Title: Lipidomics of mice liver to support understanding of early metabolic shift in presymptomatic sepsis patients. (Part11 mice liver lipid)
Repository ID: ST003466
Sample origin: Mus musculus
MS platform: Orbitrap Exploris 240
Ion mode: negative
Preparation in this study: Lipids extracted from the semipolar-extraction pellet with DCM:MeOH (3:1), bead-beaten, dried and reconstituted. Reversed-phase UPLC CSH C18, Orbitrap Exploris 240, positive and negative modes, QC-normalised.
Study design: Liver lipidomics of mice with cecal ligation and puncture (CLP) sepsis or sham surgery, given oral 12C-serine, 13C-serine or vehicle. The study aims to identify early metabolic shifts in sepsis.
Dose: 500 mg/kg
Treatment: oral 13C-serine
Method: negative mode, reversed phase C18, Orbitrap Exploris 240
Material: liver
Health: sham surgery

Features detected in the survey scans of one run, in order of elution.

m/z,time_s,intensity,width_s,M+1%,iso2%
203.074,189,1.1e5,4,-,-
517.186,189,1.0e5,3,-,-
535.181,189,8.9e4,3,-,-
529.184,189,8.4e4,5,37,90
516.187,189,8.4e4,4,-,-
204.957,189,8.1e4,5,-,-
419.110,189,8.1e4,3,-,-
308.936,189,7.7e4,13,-,-
739.109,189,7.6e4,4,-,-
513.187,189,6.2e4,4,-,-
449.312,189,6.1e4,5,-,-
537.183,189,6.0e4,3,-,-
582.819,189,5.9e4,4,-,-
581.140,189,3.1e5,3,46,30
858.463,189,1.3e5,4,-,-
494.191,189,1.2e5,6,-,-
255.233,189,1.2e5,3,-,-
443.223,189,1.2e5,5,-,-
612.316,189,9.0e4,5,-,-
709.520,189,9.0e4,4,-,-
203.082,189,8.8e4,5,-,-
384.875,189,8.5e4,5,-,-
487.322,189,8.0e4,5,-,-
514.833,189,7.5e4,5,-,-
280.941,189,6.2e4,24,-,-
671.099,189,6.1e4,3,-,-
531.228,189,5.9e4,5,-,-
212.929,189,5.8e4,20,-,-
641.107,190,2.4e5,4,67,48
493.204,190,1.5e5,7,-,-
410.176,190,1.3e5,4,-,-
486.159,190,1.3e5,3,-,-
373.045,190,8.1e4,6,34,-
522.136,191,1.8e5,4,29,18
545.272,191,1.7e5,4,22,-
505.172,191,1.4e5,5,33,-
517.277,191,1.4e5,4,27,-
543.146,191,1.0e5,4,-,-
444.087,191,6.3e4,3,-,-
541.149,191,1.5e5,4,-,-
442.090,191,6.2e4,5,-,-
504.135,192,6.6e4,6,31,-
465.247,192,6.6e4,33,-,-
665.136,193,2.6e5,3,56,36
725.123,194,3.2e5,7,66,32
521.083,194,3.0e5,3,43,30
681.096,194,2.2e5,3,51,46
647.109,194,2.0e5,3,51,50
582.140,194,9.8e4,4,-,-
674.128,194,7.4e4,3,-,-
623.109,195,1.0e5,3,54,65
611.132,195,9.1e4,3,-,-
680.057,195,3.0e5,3,52,46
535.135,195,2.5e5,4,48,28
205.840,195,1.9e5,31,-,-
663.995,195,1.8e5,3,38,-
674.025,195,1.8e5,3,40,-
649.129,195,1.5e5,3,50,-
693.034,195,1.1e5,3,-,-
598.130,195,8.5e4,3,37,-
683.006,195,8.0e4,3,53,55
668.032,195,7.8e4,3,-,-
607.137,195,7.7e4,3,44,-
701.084,195,7.2e4,5,53,-
719.091,195,6.6e4,3,-,-
494.106,198,7.5e4,31,-,-
362.934,198,5.7e4,29,-,-
221.842,199,2.6e5,93,-,-
252.997,199,1.3e5,33,-,-
502.138,199,1.1e5,33,28,-
306.937,199,8.7e4,19,-,-
261.892,199,8.3e4,33,-,-
228.960,199,1.6e5,33,-,-
215.868,199,1.3e5,32,-,-
257.819,199,1.2e5,31,-,-
254.957,199,1.1e5,31,-,-
255.822,199,1.0e5,33,-,-
271.007,199,1.0e5,33,-,-
217.866,199,9.9e4,31,-,-
229.920,199,7.9e4,32,-,-
223.840,199,5.9e4,28,-,-
229.874,199,5.8e4,26,-,-
204.974,201,1.4e5,31,-,-
492.109,202,8.4e4,31,-,-
621.111,205,9.7e4,4,48,31
839.486,205,8.7e4,3,44,-
746.024,207,1.1e5,3,61,85
611.133,207,9.0e4,3,-,-
737.993,207,8.8e4,3,39,29
647.108,207,8.0e4,3,49,66
674.128,207,6.8e4,3,45,36
612.133,207,5.8e4,3,62,-
735.998,207,5.7e4,3,70,-
209.834,210,6.9e4,31,-,-
207.837,213,2.0e5,32,-,-
228.846,213,5.7e4,29,-,-
681.078,214,1.1e5,4,66,29
791.486,221,6.0e4,3,-,-
843.146,223,3.2e5,5,-,-
870.046,223,2.2e5,5,62,-
855.055,223,1.8e5,4,-,-
858.056,223,1.4e5,5,68,-
446.906,223,1.2e5,137,-,-
644.851,223,1.0e5,5,-,-
845.060,223,8.6e4,4,-,-
771.146,224,3.4e5,5,56,101
1456.241,224,3.0e5,3,94,-
812.116,224,2.9e5,5,75,70
240.059,224,2.8e5,3,-,-
746.168,224,2.7e5,3,72,65
203.074,224,2.7e5,4,-,-
297.047,224,2.6e5,4,-,-
241.056,224,2.6e5,2,-,-
933.490,224,2.5e5,4,61,-
756.175,224,2.2e5,3,-,-
815.154,224,2.2e5,3,63,55
797.165,224,2.0e5,3,49,-
757.173,224,1.8e5,3,-,-
201.071,224,1.7e5,5,-,-
841.070,224,1.7e5,4,56,58
995.458,224,1.3e5,5,-,-
224.028,224,1.2e5,5,-,-
857.056,224,1.1e5,4,-,-
841.172,224,1.1e5,4,-,-
892.168,224,1.1e5,5,-,-
227.496,224,1.0e5,6,-,-
430.860,224,1.0e5,78,-,-
265.148,224,6.5e4,6,-,-
844.148,225,2.9e5,4,60,32
1420.262,225,2.6e5,3,113,96
844.013,225,2.5e5,5,73,-
755.174,225,2.4e5,3,-,-
806.042,225,1.9e5,5,79,-
854.055,225,1.3e5,5,-,-
816.071,225,1.3e5,5,68,-
891.169,225,1.1e5,5,-,-
1001.475,225,1.1e5,3,-,-
421.226,225,8.8e4,5,-,-
791.111,225,6.6e4,5,-,-
868.050,225,2.7e5,5,68,-
447.063,225,1.3e5,3,-,-
706.821,225,1.1e5,8,-,-
850.006,225,1.1e5,4,-,-
498.848,225,9.3e4,65,-,-
645.131,225,9.2e4,3,-,-
227.493,225,9.2e4,6,-,-
910.096,225,8.5e4,5,-,-
294.954,225,6.0e4,21,-,-
746.045,226,1.9e5,3,-,-
745.049,226,1.4e5,3,-,-
754.076,226,1.2e5,3,-,-
259.934,226,7.4e4,115,-,-
443.247,227,1.2e5,5,34,-
736.016,227,7.1e4,3,-,-
568.112,227,6.2e4,5,-,-
578.141,228,7.5e4,5,43,-
200.859,231,8.1e4,4,-,-
755.115,232,1.4e5,3,59,51
492.109,232,8.1e4,57,24,-
841.502,235,3.2e5,4,52,15
255.822,235,1.1e5,57,-,-
715.126,236,6.0e4,6,74,40
602.446,238,1.3e5,6,28,-
560.435,238,8.1e4,5,35,-
867.517,240,1.5e5,4,51,17
383.189,240,2.9e5,5,-,-
412.192,240,2.3e5,5,32,-
402.163,240,2.1e5,5,24,33
384.197,240,1.4e5,4,23,-
448.099,240,1.0e5,5,-,-
425.170,240,1.0e5,5,30,-
428.187,240,7.6e4,5,36,-
491.359,240,6.5e4,9,40,-
731.507,240,6.4e4,4,32,-
504.115,240,6.2e4,4,-,-
506.113,240,6.1e4,4,-,-
495.221,241,2.4e5,5,25,-
445.239,241,1.4e5,4,-,-
454.135,241,8.6e4,5,-,-
721.127,241,7.8e4,5,-,-
723.126,241,6.6e4,5,59,-
722.128,241,6.0e4,3,-,-
537.268,241,5.9e4,5,35,-
219.892,242,6.4e4,13,-,-
953.478,242,6.4e4,4,54,-
731.065,242,5.8e4,4,47,-
755.115,243,8.1e4,5,73,62
221.889,243,7.0e4,9,-,-
1015.448,243,6.5e4,4,51,-
225.798,243,5.9e4,3,-,-
200.859,243,3.1e5,3,-,-
885.489,243,2.0e5,4,47,-
249.978,243,1.8e5,6,-,-
947.460,243,1.2e5,4,43,-
229.920,243,9.8e4,56,-,-
470.121,245,5.9e4,3,-,-
546.174,246,1.1e5,4,24,66
510.197,246,1.0e5,4,29,61
607.328,246,7.3e4,57,45,-
801.141,246,1.7e5,5,-,-
502.138,246,9.3e4,57,30,69
818.066,246,7.3e4,5,69,74
494.106,246,7.1e4,56,-,-
565.281,246,6.9e4,57,-,-
764.550,247,1.5e5,5,54,-
748.052,248,1.2e5,4,48,81
758.080,248,7.3e4,4,49,54
254.957,250,8.9e4,59,-,-
242.898,252,6.0e4,56,-,-
604.462,254,1.1e5,5,39,-
800.142,255,7.8e4,5,-,-
793.502,256,2.0e5,5,48,17
867.517,259,1.3e5,5,52,-
672.100,260,8.8e4,6,-,-
616.461,260,7.4e4,5,31,-
673.098,260,6.3e4,5,-,-
574.451,260,3.0e5,5,33,7
916.007,260,1.3e5,5,51,38
671.099,260,1.2e5,7,-,-
257.819,260,1.1e5,57,-,-
819.518,261,6.4e4,5,51,-
200.859,262,1.3e5,4,-,-
914.009,262,8.6e4,7,72,-
905.113,262,2.1e5,7,71,66
831.113,263,1.0e5,5,69,62
803.104,263,6.2e4,5,75,-
200.859,264,1.3e5,4,-,-
837.490,264,7.2e4,7,39,-
800.142,265,7.2e4,6,-,-
727.101,266,3.0e5,5,67,55
774.021,266,2.3e5,4,61,62
217.866,266,1.1e5,41,-,-
805.078,266,8.2e4,4,48,41
769.148,266,8.1e4,6,64,39
786.999,266,6.5e4,4,52,-
201.071,266,6.3e4,9,-,-
813.974,266,6.2e4,3,51,83
203.082,266,5.7e4,7,-,-
753.964,266,1.4e5,4,39,107
757.959,266,9.0e4,3,38,-
239.949,266,8.7e4,3,-,-
695.130,268,9.5e4,5,54,44
574.451,269,2.0e5,5,-,-
346.177,270,1.5e5,5,21,-
200.859,276,3.1e5,4,-,-
218.817,276,6.3e4,25,-,-
228.846,276,6.1e4,41,-,-
618.477,278,1.5e5,5,46,-
261.892,278,8.0e4,56,-,-
574.451,278,8.0e4,5,39,-
209.834,279,8.4e4,37,-,-
869.533,279,6.2e4,5,49,-
881.518,280,7.9e4,5,55,-
207.837,282,2.3e5,41,-,-
215.868,282,1.5e5,56,-,-
231.917,282,8.1e4,5,-,-
225.897,282,8.7e4,5,-,-
700.804,282,6.8e4,3,-,-
566.835,282,6.2e4,23,-,-
888.134,284,2.3e5,5,44,-
849.161,284,1.2e5,5,-,-
945.066,284,1.1e5,6,84,-
310.870,284,9.1e4,36,-,-
486.882,284,8.7e4,11,-,-
917.166,284,2.9e5,5,82,80
388.098,284,2.5e5,3,-,-
927.069,284,8.2e4,5,-,-
514.893,284,7.7e4,17,-,-
289.938,284,7.5e4,10,-,-
319.889,284,6.1e4,7,-,-
905.062,285,3.4e5,7,76,-
941.146,285,3.2e5,6,82,63
829.194,285,2.6e5,4,70,54
508.876,285,2.6e5,47,-,-
203.074,285,2.4e5,4,-,-
224.028,285,2.3e5,4,-,-
846.166,285,2.3e5,5,-,-
201.071,285,2.3e5,5,-,-
943.068,285,2.0e5,5,-,-
942.068,285,1.9e5,6,-,-
889.174,285,1.7e5,4,-,-
226.966,285,1.5e5,13,-,-
915.190,285,1.4e5,4,-,-
928.070,285,1.3e5,6,83,56
300.902,285,1.3e5,7,-,-
683.437,285,1.3e5,5,-,-
941.039,285,1.3e5,5,-,-
622.856,285,1.2e5,7,-,-
915.089,285,1.2e5,6,60,89
368.889,285,1.2e5,36,-,-
880.060,285,1.2e5,5,66,-
378.858,285,1.1e5,8,-,-
227.496,285,1.0e5,5,-,-
297.047,285,9.7e4,5,-,-
837.176,285,8.9e4,3,-,-
1029.121,285,8.8e4,5,-,-
872.544,285,8.4e4,8,-,-
296.882,285,8.2e4,11,-,-
586.819,285,7.3e4,5,-,-
524.850,285,7.3e4,23,-,-
886.134,286,3.4e5,5,60,-
918.032,286,3.0e5,6,76,-
944.065,286,2.5e5,5,-,-
845.165,286,2.1e5,5,-,-
225.025,286,1.7e5,5,-,-
872.185,286,1.6e5,4,-,-
871.184,286,1.5e5,5,-,-
926.141,286,1.4e5,5,-,-
931.074,286,1.4e5,5,59,-
498.848,286,1.3e5,5,-,-
916.173,286,9.8e4,6,-,-
924.024,286,9.6e4,7,-,-
389.095,286,8.9e4,5,-,-
644.788,286,6.8e4,7,-,-
850.158,286,5.8e4,3,-,-
847.162,286,2.6e5,5,64,-
909.059,286,1.2e5,7,-,-
554.869,286,7.8e4,45,-,-
660.824,286,7.4e4,2,-,-
618.477,288,1.7e5,5,49,-
492.898,288,6.9e4,4,-,-
857.518,289,9.5e4,5,59,-
887.503,290,8.1e4,5,40,-
949.477,290,6.0e4,4,36,-
695.130,291,6.3e4,5,51,-
407.295,292,9.8e4,4,34,-
743.487,294,5.7e4,7,63,-
877.115,294,1.3e5,4,55,52
916.007,295,1.9e5,5,74,41
914.009,295,1.7e5,5,63,-
924.037,295,6.9e4,5,63,81
857.132,295,6.4e4,5,69,74
779.115,295,6.2e4,5,-,-
781.113,295,5.8e4,5,52,44
798.529,300,3.5e5,6,53,16
784.492,302,6.7e4,6,59,-
848.544,304,2.4e5,7,48,19
816.539,307,1.7e5,7,54,22
242.898,308,7.1e4,43,-,-
704.025,308,1.8e5,5,60,108
667.135,308,1.7e5,5,59,43
714.054,308,1.6e5,5,53,61
795.518,308,1.6e5,5,47,16
822.529,309,1.7e5,7,60,-
409.311,310,1.2e5,5,32,-
881.518,310,1.8e5,6,61,24
232.915,314,9.9e4,167,-,-
870.001,315,1.8e5,5,61,49
892.531,315,1.4e5,6,54,-
888.060,315,7.5e4,6,-,-
278.908,315,6.7e4,113,-,-
890.059,315,5.9e4,6,-,-
878.032,316,3.2e5,6,67,79
203.087,316,1.6e5,7,-,-
954.501,316,8.2e4,3,39,-
789.143,316,8.0e4,5,-,-
835.031,316,6.8e4,5,-,-
632.492,317,1.9e5,7,41,-
868.003,317,1.5e5,5,82,-
802.122,317,1.5e5,5,78,46
681.422,317,1.1e5,5,34,-
832.114,317,9.0e4,5,84,59
203.082,317,8.5e4,5,-,-
833.034,317,7.1e4,6,-,-
811.127,317,6.2e4,5,-,-
815.141,317,5.8e4,5,62,62
204.957,317,5.8e4,78,-,-
588.466,317,1.2e5,5,38,-
831.112,317,9.1e4,7,-,-
201.071,317,9.0e4,5,-,-
200.859,317,7.6e4,11,-,-
791.143,317,5.7e4,5,-,-
889.060,318,6.6e4,6,-,-
790.143,318,5.9e4,7,-,-
829.481,319,7.8e4,5,53,60
809.507,320,2.5e5,7,45,17
828.479,320,8.0e4,6,-,-
890.449,320,6.5e4,7,63,48
839.506,320,6.4e4,7,69,-
916.531,321,7.9e4,10,58,-
898.559,321,2.6e5,6,58,19
822.070,324,1.5e5,6,70,110
893.155,324,1.2e5,6,89,81
832.099,324,8.4e4,5,65,66
785.179,324,6.3e4,5,58,46
1009.128,325,7.3e4,7,86,57
814.040,325,6.5e4,5,45,58
760.492,326,6.6e4,7,-,-
1055.462,330,1.0e5,6,70,-
925.505,331,2.7e5,6,50,21
857.132,331,1.3e5,5,77,-
993.491,331,1.2e5,5,44,-
734.476,331,9.2e4,6,50,-
987.476,331,1.8e5,5,52,18
798.529,331,1.7e5,7,57,12
780.116,331,7.8e4,5,-,-
779.115,332,9.2e4,5,-,-
870.001,332,6.1e4,5,85,83
259.816,332,6.1e4,50,-,-
878.033,333,1.4e5,5,80,99
